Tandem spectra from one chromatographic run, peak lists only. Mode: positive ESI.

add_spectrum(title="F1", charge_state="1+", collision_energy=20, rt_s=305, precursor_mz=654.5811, peak_list=[(59.0608, 100), (60.0630, 6), (544.5114, 5)])

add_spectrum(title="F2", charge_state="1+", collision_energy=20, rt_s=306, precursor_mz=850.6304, peak_list=[(86.0978, 2), (124.9969, 3), (184.0737, 25), (202.1521, 3), (211.1464, 4), (341.3037, 4), (407.3080, 4), (658.8849, 2), (665.5133, 3), (758.5641, 3), (774.5602, 9), (792.5745, 100), (793.5767, 10)])

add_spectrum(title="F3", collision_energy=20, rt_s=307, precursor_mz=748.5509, peak_list=[(59.0593, 14), (184.0725, 100), (464.3002, 4), (611.3767, 2), (730.4714, 3), (730.5367, 30), (731.5463, 9), (748.5478, 55)])

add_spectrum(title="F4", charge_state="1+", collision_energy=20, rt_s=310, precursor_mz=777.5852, peak_list=[(86.0963, 3), (184.0727, 100), (185.0761, 12), (759.5737, 49), (760.5762, 6), (777.5842, 39)])

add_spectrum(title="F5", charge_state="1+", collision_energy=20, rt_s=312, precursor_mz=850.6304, peak_list=[(184.0738, 33), (758.5724, 3), (774.5660, 9), (775.5760, 3), (792.5742, 100), (793.5779, 18)])

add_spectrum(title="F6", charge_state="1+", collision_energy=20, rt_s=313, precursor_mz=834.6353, peak_list=[(59.0617, 6), (184.0727, 27), (279.2669, 3), (341.3091, 5), (365.2448, 3), (425.3578, 5), (580.4392, 2), (635.5140, 4), (649.5159, 3), (689.4625, 2), (733.9545, 3), (747.4613, 3), (758.5678, 38), (759.5669, 6), (776.5784, 100), (777.5038, 3), (777.5808, 11), (802.5940, 2)])

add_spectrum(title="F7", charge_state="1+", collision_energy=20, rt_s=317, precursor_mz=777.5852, peak_list=[(59.0613, 6), (83.0844, 2), (184.0724, 100), (185.0812, 13), (221.0798, 3), (470.1683, 3), (582.3679, 3), (594.5951, 3), (759.5712, 51), (777.5800, 58)])

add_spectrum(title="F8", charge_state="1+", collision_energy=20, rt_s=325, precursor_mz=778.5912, peak_list=[(59.0641, 8), (180.1405, 7), (184.0735, 100), (185.0769, 12), (201.0256, 7), (202.9586, 3), (431.0900, 3), (451.2037, 7), (495.4019, 4), (520.9684, 4), (575.4959, 2), (593.5122, 14), (713.4491, 5), (760.5793, 57), (761.4709, 4), (761.5739, 6), (778.5905, 81)])

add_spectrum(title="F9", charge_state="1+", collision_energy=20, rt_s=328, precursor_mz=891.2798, peak_list=[(59.0605, 100), (60.0138, 2), (60.0587, 4), (177.1113, 14), (185.0735, 5), (787.7159, 3), (818.9156, 4)])

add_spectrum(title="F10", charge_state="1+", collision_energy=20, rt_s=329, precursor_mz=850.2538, peak_list=[(46.0151, 18), (73.0487, 7), (177.1262, 8), (184.0760, 23), (219.1151, 10), (223.0593, 22), (273.0970, 9), (281.0491, 20), (282.0502, 18), (297.0858, 14), (341.0191, 23), (355.0706, 91), (367.2867, 10), (371.1007, 100), (372.0988, 18), (429.0897, 26), (445.1197, 45), (462.1493, 10), (469.3138, 5), (503.1059, 9), (519.1392, 8), (679.1500, 11), (743.7681, 21), (746.1306, 8), (777.7743, 10), (792.5698, 10), (832.5792, 7), (850.2443, 9)])

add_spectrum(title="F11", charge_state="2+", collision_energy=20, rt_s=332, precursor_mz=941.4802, peak_list=[(59.0590, 4), (80.9501, 3), (243.2287, 3), (265.2768, 3), (314.0829, 100), (315.0894, 13), (319.4754, 4), (606.1797, 10), (646.8150, 2), (679.2234, 2), (752.1064, 2), (787.4263, 5), (795.9262, 25), (796.4296, 20), (796.9310, 6), (941.4752, 86), (1277.7687, 14), (1278.7682, 11), (1279.9331, 3), (1568.8805, 8), (1569.8739, 7)])

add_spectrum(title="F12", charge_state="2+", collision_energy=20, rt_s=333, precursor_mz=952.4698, peak_list=[(314.0820, 17), (336.0697, 18), (337.0709, 2), (498.1137, 6), (527.1847, 3), (772.4330, 2), (780.5503, 4), (798.3773, 4), (806.9149, 23), (807.4263, 6), (807.9147, 10), (827.2527, 5), (848.1287, 4), (943.4657, 12), (943.9664, 11), (950.5933, 1), (952.4670, 100), (1300.1903, 2)])

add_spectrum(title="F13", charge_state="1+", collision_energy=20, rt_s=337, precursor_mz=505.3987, peak_list=[(59.0603, 100), (71.0869, 3), (202.9618, 2), (341.9838, 2), (372.9805, 3)])

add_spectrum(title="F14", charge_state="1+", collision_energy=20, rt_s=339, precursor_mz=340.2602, peak_list=[(71.0870, 5), (96.0816, 10), (113.1065, 14), (114.1259, 10), (209.1656, 13), (226.1912, 6), (227.1762, 10), (322.2470, 100), (340.2575, 68)])

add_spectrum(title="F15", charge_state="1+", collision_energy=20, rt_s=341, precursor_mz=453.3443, peak_list=[(64.9758, 2), (71.0519, 10), (128.1538, 5), (133.0841, 7), (178.1169, 11), (190.9453, 19), (209.1662, 8), (211.1517, 7), (213.0095, 6), (261.1503, 8), (274.1095, 6), (322.2466, 5), (365.0593, 6), (371.1482, 4), (393.2899, 5), (435.3315, 34), (453.3460, 100)])

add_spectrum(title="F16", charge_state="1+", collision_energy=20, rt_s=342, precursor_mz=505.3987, peak_list=[(42.0330, 4), (59.0612, 100), (89.0593, 6), (117.0938, 2), (172.1152, 5), (378.8642, 7), (400.8645, 3)])

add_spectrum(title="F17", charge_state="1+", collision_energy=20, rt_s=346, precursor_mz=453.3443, peak_list=[(45.0325, 9), (59.0590, 19), (105.9952, 11), (133.0876, 3), (134.0881, 12), (164.1094, 5), (186.9947, 5), (206.9597, 3), (210.1473, 4), (215.1249, 7), (226.1949, 5), (227.1748, 8), (240.1520, 18), (248.8881, 5), (276.7263, 8), (309.2506, 7), (371.1562, 25), (417.3228, 4), (435.3338, 30), (435.8234, 2), (453.3408, 100)])

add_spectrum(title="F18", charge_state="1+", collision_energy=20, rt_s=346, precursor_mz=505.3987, peak_list=[(42.0330, 4), (45.0348, 6), (59.0607, 100), (59.9815, 5), (60.0788, 5), (64.9757, 6), (81.0689, 5), (128.9537, 3), (149.0595, 4), (164.9173, 4), (184.0717, 4), (304.9924, 2)])

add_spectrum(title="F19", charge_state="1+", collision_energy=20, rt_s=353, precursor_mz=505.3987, peak_list=[(59.0606, 100), (60.0537, 6), (60.0625, 7), (106.9645, 2), (128.9494, 3), (206.1853, 3), (256.9651, 2), (268.9922, 3), (283.1900, 7), (368.3204, 4), (487.2845, 2)])

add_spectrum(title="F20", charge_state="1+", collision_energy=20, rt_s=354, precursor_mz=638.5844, peak_list=[(43.0191, 6), (59.0608, 100), (320.2557, 3), (347.9883, 6), (367.0008, 5), (372.9037, 2), (410.3651, 2), (427.2521, 3), (463.0054, 3), (467.3238, 2), (468.9410, 3), (526.4907, 3), (530.8306, 2), (563.5292, 3), (606.3761, 6)])

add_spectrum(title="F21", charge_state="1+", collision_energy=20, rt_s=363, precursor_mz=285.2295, peak_list=[(59.0611, 100), (76.9972, 22), (105.0238, 12)])

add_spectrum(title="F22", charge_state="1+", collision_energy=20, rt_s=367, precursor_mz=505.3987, peak_list=[(59.0606, 100), (71.0841, 8), (83.0844, 8), (189.1811, 3), (203.1774, 8), (206.1904, 2), (221.1422, 9), (230.9565, 7), (338.0992, 3), (341.1421, 3), (378.9162, 7), (400.9064, 5)])

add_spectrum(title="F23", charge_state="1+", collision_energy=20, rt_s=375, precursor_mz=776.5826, peak_list=[(86.0987, 4), (133.0876, 2), (148.1061, 12), (182.1682, 9), (184.0707, 81), (185.0743, 4), (257.2437, 11), (309.1899, 6), (358.2759, 8), (524.3660, 6), (568.8398, 12), (607.8829, 9), (776.5796, 100)])

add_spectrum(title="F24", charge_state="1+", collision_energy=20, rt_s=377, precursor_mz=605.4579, peak_list=[(59.0602, 100), (282.9849, 7), (322.8079, 3), (326.0888, 8), (428.9852, 10), (473.0519, 4), (529.8775, 4), (539.0628, 3)])

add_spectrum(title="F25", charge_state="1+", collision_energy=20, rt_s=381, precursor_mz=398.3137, peak_list=[(59.0610, 100), (89.0606, 6), (99.1173, 7), (149.0236, 9), (209.1609, 11), (213.0096, 2), (268.0939, 9), (297.1337, 3), (322.2471, 19), (340.2629, 10)])

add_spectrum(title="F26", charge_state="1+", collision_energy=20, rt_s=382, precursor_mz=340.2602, peak_list=[(59.0616, 25), (64.9780, 5), (96.0794, 44), (96.1225, 4), (100.1133, 26), (128.9497, 5), (196.1284, 7), (209.1617, 43), (210.1424, 2), (213.1969, 33), (226.1897, 11), (227.1757, 26), (230.2225, 4), (252.1682, 3), (322.2477, 100), (340.2612, 97)])

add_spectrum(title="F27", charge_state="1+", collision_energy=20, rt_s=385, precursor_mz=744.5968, peak_list=[(59.0589, 8), (81.0690, 8), (153.1314, 6), (264.2714, 11), (282.2793, 17), (300.2935, 21), (308.2885, 16), (339.2938, 6), (339.6794, 5), (340.2948, 6), (406.2692, 5), (451.3881, 2), (489.0240, 8), (534.5206, 22), (546.5221, 95), (547.5312, 27), (548.5388, 4), (562.5139, 7), (564.5333, 100), (565.5458, 3), (581.0766, 4), (710.4296, 5), (725.5464, 10), (726.5874, 51), (726.6800, 3), (727.5944, 13), (728.0359, 7)])

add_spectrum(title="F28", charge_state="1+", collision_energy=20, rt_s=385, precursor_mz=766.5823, peak_list=[(59.0616, 3), (99.0826, 3), (239.1795, 4), (257.2436, 8), (341.3031, 6), (395.3111, 4), (496.4018, 5), (535.4451, 2), (538.9417, 4), (540.2925, 5), (584.8450, 4), (625.5173, 14), (652.4059, 5), (766.5816, 100)])

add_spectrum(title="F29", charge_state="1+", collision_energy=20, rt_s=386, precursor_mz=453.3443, peak_list=[(59.0483, 5), (59.0592, 31), (64.9763, 5), (89.0594, 5), (100.1134, 6), (133.0817, 2), (164.9294, 3), (190.9443, 5), (192.9286, 9), (209.1636, 6), (213.0092, 2), (242.9738, 2), (288.8926, 3), (321.2671, 5), (326.2815, 2), (336.2287, 3), (371.1621, 21), (435.3369, 53), (436.3352, 8), (453.3427, 100)])

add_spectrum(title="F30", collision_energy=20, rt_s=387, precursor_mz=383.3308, peak_list=[(59.0614, 55), (76.9993, 9), (83.0494, 22), (109.0987, 25), (117.0494, 10), (129.0524, 4), (145.0175, 10), (172.1184, 5), (178.0053, 3), (191.1820, 21), (213.0066, 2), (215.1453, 8), (241.2052, 15), (247.2407, 39), (262.9901, 8), (278.1297, 10), (324.3336, 5), (365.3136, 13), (383.3307, 100)])

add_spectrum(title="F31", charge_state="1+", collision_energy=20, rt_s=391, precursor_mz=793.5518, peak_list=[(59.0605, 100), (60.0165, 3), (104.1066, 4), (490.9019, 4), (714.5401, 4)])

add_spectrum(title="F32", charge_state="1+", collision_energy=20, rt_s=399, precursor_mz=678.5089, peak_list=[(59.0626, 3), (81.0720, 6), (95.0877, 4), (128.9534, 2), (133.0871, 4), (311.2530, 3), (363.0026, 4), (549.4883, 100), (550.4930, 10), (648.0987, 3), (664.7876, 4)])

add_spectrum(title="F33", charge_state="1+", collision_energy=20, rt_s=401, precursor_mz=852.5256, peak_list=[(59.0590, 7), (64.9757, 4), (104.9932, 7), (128.9510, 8), (148.0850, 5), (214.9771, 11), (270.3124, 6), (597.3359, 7), (616.8463, 12), (732.5769, 7), (770.5305, 9), (772.5581, 2), (852.5226, 100)])

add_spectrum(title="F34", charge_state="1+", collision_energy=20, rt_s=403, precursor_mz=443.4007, peak_list=[(59.0610, 100), (60.0642, 6), (117.0689, 3), (159.0376, 3), (177.0559, 2), (190.9445, 3), (200.1752, 2), (229.1796, 4), (325.3250, 4), (426.3041, 4)])

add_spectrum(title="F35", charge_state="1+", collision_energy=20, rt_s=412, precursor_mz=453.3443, peak_list=[(45.0326, 23), (59.0590, 14), (89.0574, 6), (114.0926, 6), (148.9545, 3), (182.1536, 13), (185.0119, 10), (226.1948, 24), (234.9197, 4), (239.1476, 10), (309.2655, 7), (312.9544, 2), (322.2469, 9), (371.1603, 3), (417.3304, 8), (435.3327, 48), (435.4102, 3), (436.3320, 11), (453.3440, 100)])

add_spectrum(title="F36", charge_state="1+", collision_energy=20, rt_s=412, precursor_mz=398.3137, peak_list=[(59.0613, 100), (97.0634, 15), (104.9919, 18), (149.0215, 21), (170.9940, 11), (184.1329, 20), (209.1631, 23), (226.9123, 8), (228.9088, 4), (234.9570, 14), (248.8887, 28), (322.2460, 10), (323.2267, 8), (340.2597, 67)])

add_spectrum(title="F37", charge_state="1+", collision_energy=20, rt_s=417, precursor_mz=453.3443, peak_list=[(59.0607, 24), (101.1135, 17), (114.0889, 13), (182.1532, 7), (185.0158, 8), (199.1683, 4), (206.9151, 16), (209.1628, 33), (210.1526, 16), (239.1529, 2), (240.1484, 2), (308.2746, 2), (311.8667, 6), (322.2469, 29), (339.2827, 9), (355.1971, 11), (371.1546, 8), (435.3306, 19), (444.3336, 17), (453.3449, 100)])

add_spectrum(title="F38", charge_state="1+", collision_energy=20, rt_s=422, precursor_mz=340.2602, peak_list=[(59.0617, 7), (62.9794, 5), (70.0648, 6), (76.9992, 3), (96.0781, 12), (106.9669, 6), (119.0841, 2), (145.0214, 4), (155.1425, 6), (182.1564, 10), (206.1227, 2), (209.1651, 28), (213.1919, 22), (227.1738, 30), (322.2496, 79), (340.2580, 100)])

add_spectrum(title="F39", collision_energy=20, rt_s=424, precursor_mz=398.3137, peak_list=[(59.0609, 97), (149.0213, 4), (156.1417, 6), (185.0111, 4), (190.9444, 14), (213.1919, 20), (235.0580, 6), (242.1456, 41), (296.2950, 8), (322.2471, 33), (323.2453, 15), (340.2603, 100), (341.2641, 11), (380.3318, 4), (393.7545, 10)])

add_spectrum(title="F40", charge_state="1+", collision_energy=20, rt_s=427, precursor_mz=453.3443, peak_list=[(45.0372, 3), (59.0601, 5), (60.0649, 5), (90.0628, 6), (114.0940, 3), (128.1093, 7), (133.0876, 8), (149.0213, 2), (200.9628, 5), (209.1659, 10), (226.1954, 13), (228.1598, 2), (230.9537, 4), (239.1474, 9), (240.1483, 4), (276.7315, 20), (322.2486, 10), (322.3896, 2), (336.2264, 3), (339.2892, 2), (435.3347, 11), (453.3422, 100)])

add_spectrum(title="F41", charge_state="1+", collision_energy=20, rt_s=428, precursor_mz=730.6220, peak_list=[(59.0608, 17), (128.9517, 4), (184.0742, 53), (284.2962, 4), (302.3026, 15), (435.0328, 4), (456.8697, 6), (498.9827, 5), (516.9387, 4), (532.5383, 6), (533.5516, 4), (550.5527, 48), (551.5473, 11), (568.5634, 100), (569.2801, 5), (569.5699, 34), (580.5156, 3), (601.5148, 5), (604.8182, 2), (606.1274, 5), (643.1773, 7), (664.0255, 3), (695.4714, 3), (713.5609, 7)])

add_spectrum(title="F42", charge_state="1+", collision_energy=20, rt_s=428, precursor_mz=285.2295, peak_list=[(59.0595, 100), (76.9962, 8), (105.0273, 6), (120.9849, 23), (210.0045, 10)])

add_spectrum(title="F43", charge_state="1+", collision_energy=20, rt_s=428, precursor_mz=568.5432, peak_list=[(59.0605, 100), (222.1142, 3), (283.1731, 11), (290.9137, 14), (326.9620, 3), (338.2393, 9), (495.9975, 5), (508.3911, 8)])

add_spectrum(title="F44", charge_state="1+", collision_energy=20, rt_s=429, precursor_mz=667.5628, peak_list=[(59.0605, 100), (309.2751, 9), (317.7375, 2), (421.1519, 10)])

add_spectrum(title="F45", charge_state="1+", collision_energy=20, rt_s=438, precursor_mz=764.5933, peak_list=[(184.0741, 53), (706.5382, 100), (707.5395, 16)])

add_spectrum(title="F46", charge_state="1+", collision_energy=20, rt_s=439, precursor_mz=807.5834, peak_list=[(42.0330, 3), (59.0612, 77), (60.0811, 5), (86.0959, 2), (128.0703, 2), (184.0732, 100), (185.0762, 5), (311.2835, 5), (383.2590, 4), (506.8575, 6), (550.2012, 2), (632.5807, 3), (641.8029, 3), (725.5538, 15), (726.5588, 3), (807.5724, 79)])

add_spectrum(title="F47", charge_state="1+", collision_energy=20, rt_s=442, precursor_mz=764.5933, peak_list=[(86.0960, 4), (184.0722, 53), (706.5377, 100), (707.5438, 7)])

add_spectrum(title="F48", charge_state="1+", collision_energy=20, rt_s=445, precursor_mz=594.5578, peak_list=[(59.0605, 100), (60.0649, 2)])

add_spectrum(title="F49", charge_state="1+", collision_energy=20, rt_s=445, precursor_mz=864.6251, peak_list=[(184.0731, 27), (806.5703, 100), (807.5060, 2), (807.5731, 16)])

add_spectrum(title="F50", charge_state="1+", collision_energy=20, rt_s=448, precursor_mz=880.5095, peak_list=[(67.0561, 2), (128.9538, 2), (189.1620, 3), (229.0536, 5), (244.9594, 1), (465.2523, 2), (509.1994, 5), (604.5289, 2), (672.0855, 1), (790.1559, 1), (793.4745, 21), (794.4803, 2), (846.4496, 2), (878.6169, 2), (880.5067, 100)])

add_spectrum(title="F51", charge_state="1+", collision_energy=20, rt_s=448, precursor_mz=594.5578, peak_list=[(59.0607, 100), (184.0717, 3)])

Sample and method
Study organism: Mesocricetus auratus
Mass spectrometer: Agilent 6545 QTOF
Sample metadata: material: Brain; chromatography: Reversed phase; Agilent InfinityLab Poroshell 120 EC-C18 (100 x 3mm,2.7um)
Project: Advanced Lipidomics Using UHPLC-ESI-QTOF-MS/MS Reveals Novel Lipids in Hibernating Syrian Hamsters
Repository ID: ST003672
